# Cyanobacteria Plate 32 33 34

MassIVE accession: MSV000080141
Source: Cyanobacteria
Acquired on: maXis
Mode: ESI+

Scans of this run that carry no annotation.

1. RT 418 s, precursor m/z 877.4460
244.1102 ; intensité 6
257.1151 ; intensité 4
412.2466 ; intensité 6
422.2263 ; intensité 14
448.2824 ; intensité 5
478.2051 ; intensité 6
508.3053 ; intensité 5
568.3221 ; intensité 12
874.4146 ; intensité 6
877.4456 ; intensité 100

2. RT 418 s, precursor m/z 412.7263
153.0724 ; intensité 4
198.0949 ; intensité 4
289.1768 ; intensité 6
306.2044 ; intensité 5
335.2198 ; intensité 100
336.2234 ; intensité 20
337.2252 ; intensité 3
371.1987 ; intensité 5
371.6972 ; intensité 4
412.7279 ; intensité 26

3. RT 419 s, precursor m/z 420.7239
135.1165 ; intensité 24
155.0699 ; intensité 33
179.0520 ; intensité 51
289.1786 ; intensité 27
306.2070 ; intensité 27
392.2241 ; intensité 21
411.7186 ; intensité 47
412.2160 ; intensité 21
417.1961 ; intensité 22
420.7249 ; intensité 100

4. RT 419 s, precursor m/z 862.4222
262.1769 ; intensité 5
407.2044 ; intensité 4
412.2411 ; intensité 4
473.1655 ; intensité 9
475.1608 ; intensité 5
478.2039 ; intensité 7
858.3854 ; intensité 4
859.3836 ; intensité 6
860.3851 ; intensité 4
862.4222 ; intensité 100

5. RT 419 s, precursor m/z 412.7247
132.0656 ; intensité 6
153.0727 ; intensité 6
155.0687 ; intensité 5
289.1773 ; intensité 4
306.2070 ; intensité 6
335.2186 ; intensité 100
336.2212 ; intensité 26
337.2262 ; intensité 5
392.2280 ; intensité 4
412.7280 ; intensité 25

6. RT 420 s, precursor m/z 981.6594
297.1794 ; intensité 9
357.2010 ; intensité 100
358.2054 ; intensité 18
359.2046 ; intensité 3
669.4286 ; intensité 20
670.4344 ; intensité 8

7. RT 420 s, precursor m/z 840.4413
321.1505 ; intensité 10
333.1387 ; intensité 5
338.1783 ; intensité 16
352.1934 ; intensité 5
390.2091 ; intensité 15
408.2202 ; intensité 29
409.2228 ; intensité 5
417.1967 ; intensité 19
419.1934 ; intensité 7
840.4418 ; intensité 100

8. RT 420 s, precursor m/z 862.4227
244.1079 ; intensité 2
407.2056 ; intensité 4
412.2455 ; intensité 3
473.1667 ; intensité 5
475.1648 ; intensité 5
478.2066 ; intensité 6
479.2126 ; intensité 2
859.3820 ; intensité 5
860.3831 ; intensité 3
862.4229 ; intensité 100

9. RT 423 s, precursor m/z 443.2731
105.0723 ; intensité 5
173.0277 ; intensité 5
188.0538 ; intensité 100
189.0558 ; intensité 16
205.0816 ; intensité 8
363.2472 ; intensité 5
383.2205 ; intensité 7
411.2470 ; intensité 57
412.2502 ; intensité 17
443.2716 ; intensité 34

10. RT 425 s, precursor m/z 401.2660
145.1022 ; intensité 31
168.0762 ; intensité 33
173.0560 ; intensité 57
225.1622 ; intensité 30
251.1610 ; intensité 27
296.2979 ; intensité 27
321.2383 ; intensité 29
399.2457 ; intensité 26
399.3061 ; intensité 25
401.2624 ; intensité 100

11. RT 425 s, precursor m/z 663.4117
203.1462 ; intensité 7
309.1799 ; intensité 9
310.1764 ; intensité 8
335.2198 ; intensité 100
336.2216 ; intensité 21
337.2188 ; intensité 7
348.2863 ; intensité 16
349.2867 ; intensité 7
661.4272 ; intensité 7
663.4122 ; intensité 13

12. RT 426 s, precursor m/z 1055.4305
299.1617 ; intensité 7
357.2030 ; intensité 10
367.1380 ; intensité 7
453.1750 ; intensité 8
539.2128 ; intensité 10
625.2488 ; intensité 8
711.2797 ; intensité 14
883.3481 ; intensité 7
1051.4646 ; intensité 7
1055.4326 ; intensité 100

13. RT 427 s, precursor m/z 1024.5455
168.1021 ; intensité 100
169.1062 ; intensité 18
216.1024 ; intensité 18
446.2892 ; intensité 12
474.2885 ; intensité 10
492.2936 ; intensité 13
659.3903 ; intensité 18
820.4755 ; intensité 18
821.4717 ; intensité 11
1024.5480 ; intensité 38

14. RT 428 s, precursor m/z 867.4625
244.1070 ; intensité 6
412.2433 ; intensité 9
478.2059 ; intensité 12
479.2093 ; intensité 3
498.2967 ; intensité 10
558.3223 ; intensité 6
863.4333 ; intensité 4
864.4265 ; intensité 14
865.4263 ; intensité 6
867.4622 ; intensité 100

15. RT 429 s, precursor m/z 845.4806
155.0705 ; intensité 22
321.1523 ; intensité 33
338.1783 ; intensité 30
352.1927 ; intensité 31
390.2091 ; intensité 39
408.2202 ; intensité 46
409.2230 ; intensité 21
422.2365 ; intensité 35
842.4537 ; intensité 32
845.4820 ; intensité 100

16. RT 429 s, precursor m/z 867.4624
244.1079 ; intensité 3
412.2464 ; intensité 6
432.1878 ; intensité 5
478.2044 ; intensité 11
498.2941 ; intensité 6
558.3228 ; intensité 8
863.4259 ; intensité 5
864.4207 ; intensité 9
865.4202 ; intensité 4
867.4603 ; intensité 100

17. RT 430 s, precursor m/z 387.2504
137.0956 ; intensité 19
145.0985 ; intensité 6
149.0963 ; intensité 4
193.1215 ; intensité 4
251.1620 ; intensité 16
311.2557 ; intensité 53
312.2617 ; intensité 9
357.2427 ; intensité 9
385.2742 ; intensité 7
387.2499 ; intensité 100

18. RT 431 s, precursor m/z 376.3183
109.1042 ; intensité 5
133.0853 ; intensité 26
151.0966 ; intensité 7
177.1113 ; intensité 7
195.1229 ; intensité 100
196.1245 ; intensité 20
231.1715 ; intensité 9
335.2195 ; intensité 9
374.2158 ; intensité 7
376.3175 ; intensité 75

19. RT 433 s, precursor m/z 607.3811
251.1228 ; intensité 9
251.1599 ; intensité 40
252.1437 ; intensité 8
252.1640 ; intensité 6
253.1407 ; intensité 7
308.2466 ; intensité 8
377.2319 ; intensité 13
605.3544 ; intensité 9
605.3978 ; intensité 8
607.3812 ; intensité 100

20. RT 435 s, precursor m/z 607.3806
155.0578 ; intensité 10
161.0976 ; intensité 11
251.1204 ; intensité 10
251.1614 ; intensité 42
252.1657 ; intensité 9
377.2309 ; intensité 15
383.1940 ; intensité 8
477.2851 ; intensité 11
604.4086 ; intensité 19
607.3783 ; intensité 100

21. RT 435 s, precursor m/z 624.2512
217.1949 ; intensité 9
235.2034 ; intensité 15
253.2159 ; intensité 19
311.2510 ; intensité 7
335.2191 ; intensité 100
336.2214 ; intensité 28
547.2335 ; intensité 6
549.2072 ; intensité 8
622.0303 ; intensité 32
624.2549 ; intensité 15

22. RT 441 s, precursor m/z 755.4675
295.2021 ; intensité 19
323.1974 ; intensité 64
324.2025 ; intensité 13
335.2188 ; intensité 15
337.1030 ; intensité 8
355.2266 ; intensité 10
383.2200 ; intensité 64
384.2215 ; intensité 19
443.2406 ; intensité 100
444.2436 ; intensité 46

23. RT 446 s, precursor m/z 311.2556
123.1172 ; intensité 10
217.1965 ; intensité 9
279.2329 ; intensité 5
309.1340 ; intensité 5
311.2552 ; intensité 100

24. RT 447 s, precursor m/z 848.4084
248.1624 ; intensité 6
262.1776 ; intensité 28
294.1494 ; intensité 12
398.2318 ; intensité 12
407.2086 ; intensité 11
464.1881 ; intensité 19
472.1574 ; intensité 13
473.1664 ; intensité 15
475.1629 ; intensité 6
848.4073 ; intensité 100

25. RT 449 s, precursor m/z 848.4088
262.1766 ; intensité 30
294.1497 ; intensité 15
398.2311 ; intensité 10
407.2087 ; intensité 11
464.1893 ; intensité 13
472.1569 ; intensité 11
473.1660 ; intensité 17
474.1620 ; intensité 7
475.1651 ; intensité 8
848.4085 ; intensité 100

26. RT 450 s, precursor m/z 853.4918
262.1783 ; intensité 3
294.1482 ; intensité 2
392.3112 ; intensité 5
481.2954 ; intensité 3
482.2930 ; intensité 2
494.2782 ; intensité 3
849.4122 ; intensité 3
850.4078 ; intensité 10
851.4079 ; intensité 5
853.4924 ; intensité 100

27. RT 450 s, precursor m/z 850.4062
115.0752 ; intensité 51
129.0901 ; intensité 22
147.1007 ; intensité 20
262.1771 ; intensité 28
717.4391 ; intensité 14
831.5144 ; intensité 21
832.5217 ; intensité 17
848.4083 ; intensité 100
848.5310 ; intensité 21
850.4069 ; intensité 58

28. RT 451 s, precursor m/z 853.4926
115.0770 ; intensité 1
251.1599 ; intensité 1
262.1756 ; intensité 2
725.4118 ; intensité 1
833.5011 ; intensité 1
849.4068 ; intensité 1
850.4144 ; intensité 2
850.5333 ; intensité 1
851.4033 ; intensité 2
853.4926 ; intensité 100

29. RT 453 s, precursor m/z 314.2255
95.0864 ; intensité 1
100.0763 ; intensité 2
196.2063 ; intensité 1
312.2325 ; intensité 1
312.2576 ; intensité 1
314.2261 ; intensité 100

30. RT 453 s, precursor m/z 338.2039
109.1000 ; intensité 12
147.1146 ; intensité 9
189.1647 ; intensité 10
226.2150 ; intensité 12
301.2885 ; intensité 23
319.2999 ; intensité 43
320.3026 ; intensité 15
336.2059 ; intensité 100
336.3245 ; intensité 44
338.2038 ; intensité 46

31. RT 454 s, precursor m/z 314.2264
95.0865 ; intensité 1
100.0757 ; intensité 2
196.2058 ; intensité 1
232.1824 ; intensité 1
312.2264 ; intensité 1
312.2591 ; intensité 1
314.2263 ; intensité 100

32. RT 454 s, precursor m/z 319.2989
172.1188 ; intensité 10
279.2451 ; intensité 6
305.2488 ; intensité 4
316.2249 ; intensité 18
317.2238 ; intensité 100

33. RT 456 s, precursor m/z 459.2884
109.1015 ; intensité 4
118.0310 ; intensité 4
128.9998 ; intensité 9
161.0263 ; intensité 16
178.0532 ; intensité 100
179.0562 ; intensité 6
180.0508 ; intensité 7
254.2448 ; intensité 4
282.2464 ; intensité 10
283.2402 ; intensité 6

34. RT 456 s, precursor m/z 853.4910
109.1010 ; intensité 3
168.0895 ; intensité 3
446.1804 ; intensité 3
481.2697 ; intensité 100
482.2743 ; intensité 39
483.2736 ; intensité 10
849.4085 ; intensité 3
850.4012 ; intensité 3
851.4110 ; intensité 4
853.4857 ; intensité 20

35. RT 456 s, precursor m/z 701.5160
135.0777 ; intensité 2
148.0835 ; intensité 1
149.1288 ; intensité 1
262.1731 ; intensité 2
355.2758 ; intensité 2
374.3013 ; intensité 4
375.3106 ; intensité 1
392.3172 ; intensité 2
685.4156 ; intensité 2
701.5177 ; intensité 100

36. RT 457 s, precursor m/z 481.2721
97.0653 ; intensité 2
133.0999 ; intensité 3
135.1150 ; intensité 5
179.1043 ; intensité 3
180.0461 ; intensité 3
207.1739 ; intensité 26
223.0993 ; intensité 3
283.1188 ; intensité 2
321.2493 ; intensité 3
481.2725 ; intensité 100

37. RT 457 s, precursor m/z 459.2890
118.0302 ; intensité 8
133.0986 ; intensité 7
161.0269 ; intensité 16
168.0782 ; intensité 5
178.0541 ; intensité 100
180.0482 ; intensité 6
254.2447 ; intensité 7
282.2433 ; intensité 18
283.2493 ; intensité 7
306.2055 ; intensité 6

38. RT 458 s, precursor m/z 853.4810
149.0608 ; intensité 7
244.1070 ; intensité 7
262.1750 ; intensité 7
392.3159 ; intensité 10
478.2026 ; intensité 11
481.2702 ; intensité 100
482.2719 ; intensité 31
483.2686 ; intensité 10
484.2702 ; intensité 7
851.4028 ; intensité 9

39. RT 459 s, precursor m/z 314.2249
100.0745 ; intensité 5
105.0382 ; intensité 4
105.0697 ; intensité 3
149.0621 ; intensité 9
256.2628 ; intensité 3
257.2414 ; intensité 2
263.2493 ; intensité 3
277.1020 ; intensité 3
312.2292 ; intensité 4
314.2249 ; intensité 100

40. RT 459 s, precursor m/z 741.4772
142.1566 ; intensité 16
210.1867 ; intensité 10
234.1080 ; intensité 20
374.3031 ; intensité 100
375.3055 ; intensité 28
392.3117 ; intensité 11
411.2722 ; intensité 16
614.3735 ; intensité 19
628.3906 ; intensité 11
741.4781 ; intensité 53

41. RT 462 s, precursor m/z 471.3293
392.3154 ; intensité 5
471.3288 ; intensité 100

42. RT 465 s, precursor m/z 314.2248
95.0836 ; intensité 3
100.0786 ; intensité 2
115.0543 ; intensité 3
149.0594 ; intensité 5
239.2380 ; intensité 3
256.2616 ; intensité 8
294.1952 ; intensité 4
312.2304 ; intensité 7
312.2944 ; intensité 3
314.2246 ; intensité 100

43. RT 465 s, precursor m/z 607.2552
165.1300 ; intensité 8
433.2049 ; intensité 7
474.1958 ; intensité 6
476.2140 ; intensité 6
535.2404 ; intensité 12
547.2316 ; intensité 11
548.2397 ; intensité 7
590.3638 ; intensité 5
605.3928 ; intensité 7
607.2554 ; intensité 100

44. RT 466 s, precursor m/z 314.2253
100.0753 ; intensité 2
105.0333 ; intensité 4
105.0705 ; intensité 5
149.0573 ; intensité 4
159.1180 ; intensité 2
235.2018 ; intensité 4
256.2650 ; intensité 4
312.2314 ; intensité 3
314.2251 ; intensité 100

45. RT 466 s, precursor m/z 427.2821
199.1494 ; intensité 9
229.1653 ; intensité 5
384.2874 ; intensité 7
391.2888 ; intensité 6
427.2813 ; intensité 100

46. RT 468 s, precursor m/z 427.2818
105.0724 ; intensité 6
109.1013 ; intensité 8
145.0950 ; intensité 5
239.1437 ; intensité 6
427.2802 ; intensité 100

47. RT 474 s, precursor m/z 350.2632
150.0553 ; intensité 15
151.0925 ; intensité 10
177.1249 ; intensité 12
210.1900 ; intensité 9
239.2375 ; intensité 24
313.2722 ; intensité 44
314.2776 ; intensité 24
331.2840 ; intensité 14
335.2933 ; intensité 32
350.2679 ; intensité 100

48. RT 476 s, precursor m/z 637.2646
282.2792 ; intensité 9
304.2614 ; intensité 54
305.2651 ; intensité 11
353.2667 ; intensité 100
354.2688 ; intensité 49
384.2227 ; intensité 8
563.2303 ; intensité 36
564.2292 ; intensité 14
635.4128 ; intensité 28
637.2657 ; intensité 67

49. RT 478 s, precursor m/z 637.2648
251.1570 ; intensité 5
282.2762 ; intensité 9
304.2601 ; intensité 53
305.2624 ; intensité 16
353.2663 ; intensité 100
354.2688 ; intensité 34
355.2732 ; intensité 8
563.2328 ; intensité 15
635.4084 ; intensité 9
637.2628 ; intensité 26

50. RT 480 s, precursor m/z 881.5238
149.0951 ; intensité 3
469.2616 ; intensité 4
538.3035 ; intensité 3
596.3644 ; intensité 2
682.4031 ; intensité 2
696.4214 ; intensité 8
697.4221 ; intensité 4
809.4969 ; intensité 4
810.5083 ; intensité 2
881.5247 ; intensité 100

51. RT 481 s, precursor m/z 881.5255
469.2670 ; intensité 1
538.3059 ; intensité 2
682.4122 ; intensité 3
696.4185 ; intensité 8
697.4218 ; intensité 3
698.4177 ; intensité 2
809.5009 ; intensité 4
810.5052 ; intensité 2
860.5408 ; intensité 1
881.5242 ; intensité 100

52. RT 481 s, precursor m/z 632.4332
149.0607 ; intensité 73
304.2622 ; intensité 25
349.2049 ; intensité 16
351.2478 ; intensité 18
353.2668 ; intensité 100
354.2686 ; intensité 17
358.2183 ; intensité 18
376.2287 ; intensité 50
377.2308 ; intensité 18
632.4308 ; intensité 67

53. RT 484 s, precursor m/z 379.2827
159.1183 ; intensité 3
259.2395 ; intensité 4
332.3031 ; intensité 3
376.3183 ; intensité 3
377.2115 ; intensité 5
377.2720 ; intensité 4
377.3221 ; intensité 21
379.2825 ; intensité 100

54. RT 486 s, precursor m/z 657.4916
109.0627 ; intensité 5
283.1657 ; intensité 5
327.2367 ; intensité 6
351.2489 ; intensité 4
353.2650 ; intensité 9
354.2689 ; intensité 4
376.3163 ; intensité 7
379.2814 ; intensité 6
655.3237 ; intensité 4
657.4902 ; intensité 100

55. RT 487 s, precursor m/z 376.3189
135.1151 ; intensité 6
232.0710 ; intensité 5
250.0865 ; intensité 6
265.2528 ; intensité 21
266.2539 ; intensité 4
339.2871 ; intensité 18
340.2929 ; intensité 5
357.2998 ; intensité 5
374.2140 ; intensité 6
376.3181 ; intensité 100

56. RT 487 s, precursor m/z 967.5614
109.1008 ; intensité 4
115.0766 ; intensité 6
197.1303 ; intensité 4
215.1427 ; intensité 4
370.3489 ; intensité 5
388.3575 ; intensité 19
389.3649 ; intensité 5
964.5244 ; intensité 4
965.5848 ; intensité 4
967.5589 ; intensité 100

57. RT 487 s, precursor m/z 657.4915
305.2487 ; intensité 7
325.2091 ; intensité 17
353.2657 ; intensité 16
354.2730 ; intensité 9
371.2349 ; intensité 7
376.3203 ; intensité 20
377.3263 ; intensité 9
379.2813 ; intensité 23
655.4739 ; intensité 16
657.4897 ; intensité 100

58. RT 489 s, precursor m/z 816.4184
262.1782 ; intensité 8
294.1515 ; intensité 5
404.2084 ; intensité 3
407.2077 ; intensité 10
409.2032 ; intensité 4
432.1992 ; intensité 4
473.1649 ; intensité 10
474.1687 ; intensité 3
475.1643 ; intensité 5
816.4190 ; intensité 100

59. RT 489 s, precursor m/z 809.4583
145.1014 ; intensité 25
168.0767 ; intensité 14
177.0708 ; intensité 15
289.1807 ; intensité 13
299.1653 ; intensité 12
376.2324 ; intensité 12
417.2001 ; intensité 12
722.3904 ; intensité 22
794.4365 ; intensité 24
809.4596 ; intensité 100

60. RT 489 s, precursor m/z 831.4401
244.1034 ; intensité 15
409.2263 ; intensité 13
422.2318 ; intensité 19
423.2296 ; intensité 7
488.1974 ; intensité 10
497.3305 ; intensité 7
810.4972 ; intensité 8
829.4562 ; intensité 7
829.5359 ; intensité 13
831.4404 ; intensité 100

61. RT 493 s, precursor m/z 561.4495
159.1207 ; intensité 5
191.0997 ; intensité 5
251.1624 ; intensité 10
282.2779 ; intensité 27
283.2882 ; intensité 5
304.2536 ; intensité 5
307.1908 ; intensité 8
335.2253 ; intensité 6
559.3732 ; intensité 6
561.4493 ; intensité 100

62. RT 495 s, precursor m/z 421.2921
121.0641 ; intensité 6
121.1037 ; intensité 5
151.0745 ; intensité 5
207.1099 ; intensité 5
251.1569 ; intensité 9
290.1735 ; intensité 7
404.3553 ; intensité 7
421.2928 ; intensité 100

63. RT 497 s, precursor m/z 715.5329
158.1074 ; intensité 7
195.1041 ; intensité 11
307.1929 ; intensité 5
376.3204 ; intensité 12
377.3132 ; intensité 4
684.4474 ; intensité 6
712.3960 ; intensité 5
713.3334 ; intensité 6
713.4220 ; intensité 7
715.5317 ; intensité 100

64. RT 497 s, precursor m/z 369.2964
143.0886 ; intensité 5
161.1337 ; intensité 9
221.1563 ; intensité 9
286.1598 ; intensité 6
327.2212 ; intensité 9
367.2823 ; intensité 30
369.2979 ; intensité 100

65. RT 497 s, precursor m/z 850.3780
262.1796 ; intensité 10
294.1528 ; intensité 8
295.1541 ; intensité 7
407.2092 ; intensité 22
409.2127 ; intensité 8
473.1661 ; intensité 18
474.1788 ; intensité 10
475.1557 ; intensité 10
847.4474 ; intensité 10
850.3792 ; intensité 100

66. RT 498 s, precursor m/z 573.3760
133.0249 ; intensité 2
137.0971 ; intensité 2
149.0605 ; intensité 5
251.1609 ; intensité 3
318.2112 ; intensité 2
345.2028 ; intensité 11
346.2080 ; intensité 2
543.3561 ; intensité 2
571.3592 ; intensité 8
573.3761 ; intensité 100

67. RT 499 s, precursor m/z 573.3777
133.0262 ; intensité 3
147.1153 ; intensité 3
149.0603 ; intensité 4
159.0790 ; intensité 3
221.1124 ; intensité 3
251.1639 ; intensité 5
345.2037 ; intensité 8
346.2060 ; intensité 3
571.3596 ; intensité 6
573.3763 ; intensité 100

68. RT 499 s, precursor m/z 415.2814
137.0955 ; intensité 30
138.1005 ; intensité 10
168.1013 ; intensité 16
188.0552 ; intensité 9
205.0808 ; intensité 8
279.1927 ; intensité 16
337.2803 ; intensité 7
339.2871 ; intensité 10
413.3235 ; intensité 50
415.2823 ; intensité 100

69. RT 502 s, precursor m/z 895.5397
255.1716 ; intensité 8
321.1801 ; intensité 17
449.2650 ; intensité 35
450.2675 ; intensité 7
469.2664 ; intensité 5
475.2762 ; intensité 5
552.3240 ; intensité 4
696.4210 ; intensité 9
823.5118 ; intensité 4
895.5400 ; intensité 100

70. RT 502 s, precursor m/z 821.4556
312.1343 ; intensité 4
407.2143 ; intensité 4
412.2469 ; intensité 17
414.2460 ; intensité 5
432.2029 ; intensité 5
478.1989 ; intensité 7
817.4252 ; intensité 8
818.4185 ; intensité 15
819.4362 ; intensité 5
821.4573 ; intensité 100

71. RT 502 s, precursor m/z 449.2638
109.1019 ; intensité 6
141.1051 ; intensité 4
149.1304 ; intensité 6
205.1002 ; intensité 4
255.1691 ; intensité 12
256.1813 ; intensité 6
321.1802 ; intensité 22
322.1846 ; intensité 7
365.2414 ; intensité 5
449.2645 ; intensité 100

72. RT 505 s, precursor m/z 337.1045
335.2149 ; intensité 31
337.1058 ; intensité 100

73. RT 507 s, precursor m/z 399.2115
121.0611 ; intensité 3
173.0963 ; intensité 4
175.1109 ; intensité 2
213.1345 ; intensité 4
339.2886 ; intensité 10
364.3553 ; intensité 6
380.3546 ; intensité 3
383.3307 ; intensité 2
397.3149 ; intensité 3
399.2117 ; intensité 100

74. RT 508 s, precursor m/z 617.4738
135.0408 ; intensité 5
149.0970 ; intensité 6
205.0972 ; intensité 5
231.1391 ; intensité 5
301.1385 ; intensité 8
303.2305 ; intensité 6
339.2895 ; intensité 22
614.4000 ; intensité 6
615.3865 ; intensité 12
617.4744 ; intensité 100

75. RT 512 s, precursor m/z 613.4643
131.0867 ; intensité 3
135.1205 ; intensité 3
163.1105 ; intensité 3
233.1149 ; intensité 3
321.2040 ; intensité 3
539.2413 ; intensité 3
610.2759 ; intensité 3
611.2885 ; intensité 3
611.3552 ; intensité 4
613.4637 ; intensité 100

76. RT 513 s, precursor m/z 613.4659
105.0665 ; intensité 3
135.0803 ; intensité 3
161.1000 ; intensité 2
169.0861 ; intensité 2
321.2009 ; intensité 2
539.2404 ; intensité 3
577.4268 ; intensité 3
611.3570 ; intensité 2
611.3885 ; intensité 2
613.4659 ; intensité 100

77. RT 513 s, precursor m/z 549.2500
149.0582 ; intensité 10
161.1326 ; intensité 8
171.1148 ; intensité 7
305.2116 ; intensité 6
436.2285 ; intensité 12
505.2564 ; intensité 6
521.2574 ; intensité 9
522.2582 ; intensité 8
546.3962 ; intensité 7
549.2498 ; intensité 100

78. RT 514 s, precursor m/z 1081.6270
115.0775 ; intensité 7
135.0800 ; intensité 4
151.1144 ; intensité 3
175.1147 ; intensité 4
223.1368 ; intensité 5
229.1250 ; intensité 3
376.2555 ; intensité 5
389.2047 ; intensité 3
564.3575 ; intensité 5
1081.6262 ; intensité 100

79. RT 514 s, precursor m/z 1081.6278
109.0666 ; intensité 3
115.0737 ; intensité 5
135.0799 ; intensité 7
229.1429 ; intensité 3
249.1459 ; intensité 3
326.1794 ; intensité 3
419.2200 ; intensité 3
703.3541 ; intensité 3
1079.6278 ; intensité 3
1081.6289 ; intensité 100

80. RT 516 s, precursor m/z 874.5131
168.1016 ; intensité 26
216.1010 ; intensité 27
296.2560 ; intensité 26
324.2535 ; intensité 100
424.3042 ; intensité 27
509.3574 ; intensité 47
510.3612 ; intensité 19
670.4431 ; intensité 36
671.4441 ; intensité 23
874.5098 ; intensité 37

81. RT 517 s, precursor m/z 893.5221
384.2203 ; intensité 18
385.2231 ; intensité 16
449.2651 ; intensité 17
459.3043 ; intensité 14
467.2464 ; intensité 14
555.2355 ; intensité 26
696.4082 ; intensité 18
823.5179 ; intensité 29
873.5495 ; intensité 23
893.5231 ; intensité 100

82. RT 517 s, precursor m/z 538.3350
105.0715 ; intensité 5
109.0635 ; intensité 5
121.0657 ; intensité 5
130.0863 ; intensité 3
149.1320 ; intensité 4
180.0621 ; intensité 4
293.2078 ; intensité 6
381.2567 ; intensité 6
535.2601 ; intensité 5
538.3345 ; intensité 100

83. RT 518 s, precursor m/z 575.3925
119.0869 ; intensité 7
147.1166 ; intensité 13
151.0744 ; intensité 5
161.1339 ; intensité 11
209.1210 ; intensité 8
315.1962 ; intensité 18
347.2210 ; intensité 100
348.2262 ; intensité 21
349.2291 ; intensité 7
575.3878 ; intensité 5

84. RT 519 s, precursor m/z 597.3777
109.1024 ; intensité 8
157.1020 ; intensité 7
251.1614 ; intensité 16
331.2264 ; intensité 9
369.2046 ; intensité 84
370.2067 ; intensité 14
371.2134 ; intensité 8
595.2747 ; intensité 7
595.3527 ; intensité 8
597.3764 ; intensité 100

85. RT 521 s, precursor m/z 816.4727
168.1025 ; intensité 57
216.1017 ; intensité 17
238.2163 ; intensité 45
266.2114 ; intensité 100
366.2655 ; intensité 23
451.3176 ; intensité 53
452.3212 ; intensité 22
612.3997 ; intensité 76
613.4022 ; intensité 18
816.4720 ; intensité 30

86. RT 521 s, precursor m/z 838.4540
120.0798 ; intensité 7
147.1177 ; intensité 7
180.1037 ; intensité 8
227.1385 ; intensité 7
477.3115 ; intensité 11
497.3188 ; intensité 7
555.2336 ; intensité 9
556.3615 ; intensité 7
573.2531 ; intensité 7
838.4536 ; intensité 100

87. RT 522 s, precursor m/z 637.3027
320.2554 ; intensité 9
547.2707 ; intensité 33
548.2739 ; intensité 7
575.2654 ; intensité 59
576.2672 ; intensité 27
577.2747 ; intensité 17
588.2596 ; intensité 6
635.3756 ; intensité 6
635.4359 ; intensité 6
637.3019 ; intensité 100

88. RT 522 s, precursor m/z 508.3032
117.0712 ; intensité 4
159.1157 ; intensité 4
174.0905 ; intensité 15
199.1406 ; intensité 4
234.1472 ; intensité 4
240.1347 ; intensité 7
279.1958 ; intensité 4
286.1458 ; intensité 3
506.2547 ; intensité 4
508.3031 ; intensité 100

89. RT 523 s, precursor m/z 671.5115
671.4443 ; intensité 1
671.5115 ; intensité 100

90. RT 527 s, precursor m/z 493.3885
111.0809 ; intensité 12
139.0750 ; intensité 24
160.1191 ; intensité 10
167.0725 ; intensité 19
195.1367 ; intensité 80
196.1400 ; intensité 29
210.1826 ; intensité 12
313.2749 ; intensité 44
326.1952 ; intensité 11
493.3884 ; intensité 100

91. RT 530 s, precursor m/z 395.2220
191.1058 ; intensité 7
213.1281 ; intensité 8
254.1019 ; intensité 7
313.1710 ; intensité 7
331.1762 ; intensité 9
335.2166 ; intensité 27
349.1885 ; intensité 9
393.2417 ; intensité 7
393.3006 ; intensité 7
395.2241 ; intensité 100

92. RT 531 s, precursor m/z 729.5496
729.3660 ; intensité 1
729.4626 ; intensité 1
729.5496 ; intensité 100

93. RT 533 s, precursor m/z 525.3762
170.0813 ; intensité 6
188.0912 ; intensité 16
197.2251 ; intensité 9
206.0826 ; intensité 5
284.1123 ; intensité 45
285.1179 ; intensité 8
522.5954 ; intensité 30
523.3605 ; intensité 7
523.5995 ; intensité 17
525.3739 ; intensité 100

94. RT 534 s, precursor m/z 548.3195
210.0735 ; intensité 13
449.2264 ; intensité 4
466.3098 ; intensité 4
477.2650 ; intensité 15
478.2622 ; intensité 3
493.2251 ; intensité 4
503.2449 ; intensité 11
504.2492 ; intensité 5
505.2617 ; intensité 6
548.3190 ; intensité 100

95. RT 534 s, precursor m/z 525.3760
187.0580 ; intensité 9
188.0918 ; intensité 8
206.0809 ; intensité 3
225.2208 ; intensité 4
284.1135 ; intensité 18
285.1155 ; intensité 6
522.5966 ; intensité 14
523.3572 ; intensité 12
523.5985 ; intensité 12
525.3749 ; intensité 100

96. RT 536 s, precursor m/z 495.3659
139.0741 ; intensité 7
167.0667 ; intensité 3
168.0662 ; intensité 3
195.1353 ; intensité 3
214.1399 ; intensité 3
328.2528 ; intensité 2
347.1486 ; intensité 2
432.2158 ; intensité 3
461.3385 ; intensité 2
495.3665 ; intensité 100

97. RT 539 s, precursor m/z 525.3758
123.0820 ; intensité 5
191.1047 ; intensité 4
235.0896 ; intensité 4
298.1852 ; intensité 4
522.3778 ; intensité 5
522.5953 ; intensité 29
523.2501 ; intensité 4
523.3580 ; intensité 45
523.5972 ; intensité 21
525.3748 ; intensité 100

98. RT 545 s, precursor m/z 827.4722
243.2104 ; intensité 7
249.1482 ; intensité 9
259.1691 ; intensité 15
305.2195 ; intensité 9
495.3632 ; intensité 7
796.5005 ; intensité 17
824.5502 ; intensité 19
825.4576 ; intensité 18
825.5533 ; intensité 10
827.4709 ; intensité 100

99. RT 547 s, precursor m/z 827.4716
199.1499 ; intensité 4
259.1696 ; intensité 23
260.1704 ; intensité 6
305.2188 ; intensité 4
498.2372 ; intensité 4
620.3812 ; intensité 4
824.5569 ; intensité 11
825.4645 ; intensité 4
825.5485 ; intensité 9
827.4724 ; intensité 100

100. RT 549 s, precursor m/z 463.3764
137.0943 ; intensité 20
140.0697 ; intensité 9
425.3347 ; intensité 10
445.3634 ; intensité 13
461.4027 ; intensité 6
463.3762 ; intensité 100
